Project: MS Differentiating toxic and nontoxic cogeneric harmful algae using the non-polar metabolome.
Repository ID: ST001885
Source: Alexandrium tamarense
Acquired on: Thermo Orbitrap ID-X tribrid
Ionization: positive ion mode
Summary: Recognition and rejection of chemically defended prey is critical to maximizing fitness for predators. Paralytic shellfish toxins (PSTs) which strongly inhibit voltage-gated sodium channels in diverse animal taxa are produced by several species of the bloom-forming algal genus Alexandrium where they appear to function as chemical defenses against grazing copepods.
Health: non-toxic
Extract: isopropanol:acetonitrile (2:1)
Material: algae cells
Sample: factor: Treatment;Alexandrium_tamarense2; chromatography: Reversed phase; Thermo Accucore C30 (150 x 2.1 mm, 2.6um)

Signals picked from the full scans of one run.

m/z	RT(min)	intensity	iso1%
429.212	0.84	1.1e6	-
283.118	0.84	1.1e6	-
261.149	0.84	1.0e6	-
556.275	0.84	1.0e6	-
171.102	0.84	1.0e6	-
256.118	0.84	9.8e5	-
231.138	0.84	9.7e5	-
340.175	0.84	6.9e5	-
193.122	0.85	3.2e6	-
177.127	0.85	2.9e6	-
359.206	0.85	2.8e6	-
328.175	0.85	2.8e6	-
179.107	0.85	2.8e6	-
246.170	0.85	2.0e6	-
401.217	0.85	1.9e6	-
181.122	0.85	1.7e6	-
385.186	0.85	1.7e6	-
345.191	0.85	1.6e6	-
574.286	0.85	1.5e6	-
273.170	0.85	1.3e6	-
321.169	0.85	1.3e6	-
284.157	0.85	1.3e6	-
207.102	0.85	1.2e6	-
351.178	0.85	1.2e6	-
199.133	0.85	1.1e6	-
354.191	0.85	1.0e6	-
336.217	0.85	9.6e5	-
604.296	0.85	8.4e5	-
392.228	0.86	3.9e6	25
458.238	0.86	3.7e6	-
229.143	0.86	3.6e6	-
314.196	0.86	3.2e6	-
462.233	0.86	3.2e6	-
256.154	0.86	3.0e6	-
518.260	0.86	2.0e6	-
197.117	0.86	2.0e6	-
588.301	0.86	1.6e6	-
436.254	0.86	1.4e6	-
425.217	0.86	1.3e6	-
356.170	0.86	1.3e6	-
456.223	0.86	1.3e6	-
306.191	0.86	1.2e6	-
353.159	0.86	1.2e6	-
492.244	0.86	1.2e6	-
365.195	0.86	1.2e6	-
317.215	0.86	1.1e6	-
560.270	0.86	1.1e6	-
157.086	0.86	1.1e6	-
546.255	0.86	1.1e6	-
443.228	0.86	1.0e6	-
618.312	0.86	9.3e5	-
249.112	0.86	8.0e5	-
445.243	0.86	7.8e5	-
219.138	0.86	4.9e6	-
504.280	0.86	4.9e6	24
311.185	0.86	4.4e6	23
428.228	0.86	4.4e6	24
390.249	0.86	4.2e6	25
476.249	0.86	4.0e6	-
488.249	0.86	3.9e6	25
502.265	0.86	3.9e6	28
357.191	0.86	3.9e6	-
272.186	0.86	3.8e6	-
343.175	0.86	3.5e6	-
444.223	0.86	3.4e6	27
311.149	0.86	2.7e6	-
506.296	0.86	2.5e6	-
520.275	0.86	2.1e6	-
290.196	0.86	1.9e6	-
413.217	0.86	1.9e6	-
378.212	0.86	1.9e6	-
370.186	0.86	1.7e6	-
470.238	0.86	1.7e6	-
427.233	0.86	1.6e6	-
173.448	0.86	1.6e6	-
337.165	0.86	1.5e6	-
504.244	0.86	1.4e6	-
442.207	0.86	1.2e6	-
379.211	0.86	1.2e6	-
259.173	0.86	1.1e6	-
153.091	0.86	1.1e6	-
417.248	0.86	1.0e6	-
426.212	0.86	1.0e6	-
441.212	0.86	8.0e5	-
400.233	0.87	4.9e6	-
267.159	0.87	4.6e6	16
325.165	0.87	4.5e6	19
490.265	0.87	4.5e6	31
414.212	0.87	3.7e6	-
369.191	0.87	3.1e6	-
383.206	0.87	3.0e6	22
320.207	0.87	2.6e6	-
442.243	0.87	2.6e6	-
406.243	0.87	2.4e6	-
532.275	0.87	2.3e6	33
385.222	0.87	2.3e6	-
534.291	0.87	2.2e6	-
293.174	0.87	1.9e6	-
590.317	0.87	1.8e6	-
398.217	0.87	1.8e6	-
558.291	0.87	1.7e6	-
387.201	0.87	1.7e6	-
500.249	0.87	1.7e6	-
542.296	0.87	1.6e6	-
514.265	0.87	1.5e6	-
506.259	0.87	1.5e6	-
395.206	0.87	1.4e6	-
460.271	0.87	1.4e6	-
450.233	0.87	1.3e6	-
602.317	0.87	1.3e6	-
472.218	0.87	1.3e6	-
348.238	0.87	1.3e6	-
307.154	0.87	1.3e6	-
440.228	0.87	1.3e6	-
378.249	0.87	1.2e6	-
562.286	0.87	1.2e6	-
363.220	0.87	1.2e6	-
323.146	0.87	1.1e6	-
487.273	0.87	1.0e6	-
564.338	0.87	9.1e5	-
309.227	0.87	8.9e5	-
342.227	0.88	4.5e6	-
195.138	0.88	4.5e6	-
472.254	0.88	4.3e6	27
213.149	0.88	4.3e6	-
371.206	0.88	4.1e6	-
323.185	0.88	4.0e6	-
300.217	0.88	3.8e6	-
500.285	0.88	3.6e6	23
339.180	0.88	3.5e6	-
342.191	0.88	3.4e6	-
309.170	0.88	3.3e6	-
356.207	0.88	3.1e6	23
364.233	0.88	2.7e6	-
560.306	0.88	2.6e6	-
412.233	0.88	2.0e6	-
263.164	0.88	2.0e6	-
450.270	0.88	1.8e6	-
399.201	0.88	1.7e6	-
512.285	0.88	1.6e6	-
277.180	0.88	1.6e6	-
411.201	0.88	1.4e6	-
276.181	0.88	1.4e6	-
484.254	0.88	1.4e6	-
630.348	0.88	1.3e6	-
351.180	0.88	1.3e6	-
429.248	0.88	1.3e6	-
291.158	0.88	1.3e6	-
648.359	0.88	1.2e6	-
536.307	0.88	1.2e6	-
397.186	0.88	1.1e6	-
564.301	0.88	1.1e6	-
284.186	0.88	1.1e6	-
291.159	0.88	1.0e6	-
600.302	0.88	1.0e6	-
672.359	0.88	9.8e5	-
435.278	0.88	9.6e5	-
508.275	0.88	9.0e5	-
340.212	0.88	8.8e5	-
547.294	0.88	8.2e5	-
363.178	0.88	8.2e5	-
326.196	0.88	7.3e5	-
251.164	0.89	4.6e6	16
207.138	0.89	2.6e6	-
470.275	0.89	2.2e6	-
544.275	0.89	1.8e6	-
572.306	0.89	1.7e6	-
646.343	0.89	1.0e6	-
634.343	0.89	8.6e5	-
243.159	0.90	4.8e6	-
286.201	0.90	4.6e6	-
518.296	0.90	3.7e6	-
516.280	0.90	3.3e6	36
491.304	0.90	1.6e6	-
464.249	0.90	1.5e6	-
578.317	0.90	1.3e6	-
495.257	0.90	1.1e6	-
422.238	0.90	1.1e6	-
409.221	0.90	1.1e6	-
205.159	0.90	1.0e6	-
179.143	0.90	1.0e6	-
660.359	0.90	1.0e6	-
419.283	0.90	9.6e5	-
443.264	0.90	8.7e5	-
314.233	0.91	4.8e6	-
225.149	0.91	2.2e6	-
359.226	0.91	1.9e6	-
171.149	0.91	1.3e6	-
381.191	0.91	1.2e6	-
478.301	0.91	1.2e6	-
522.291	0.91	1.2e6	-
209.154	0.92	4.4e6	-
357.227	0.92	3.1e6	-
356.243	0.92	2.7e6	30
618.348	0.92	1.8e6	-
426.249	0.92	1.5e6	-
321.206	0.92	1.3e6	-
191.143	0.92	1.2e6	-
531.299	0.92	1.1e6	-
437.215	0.92	1.0e6	-
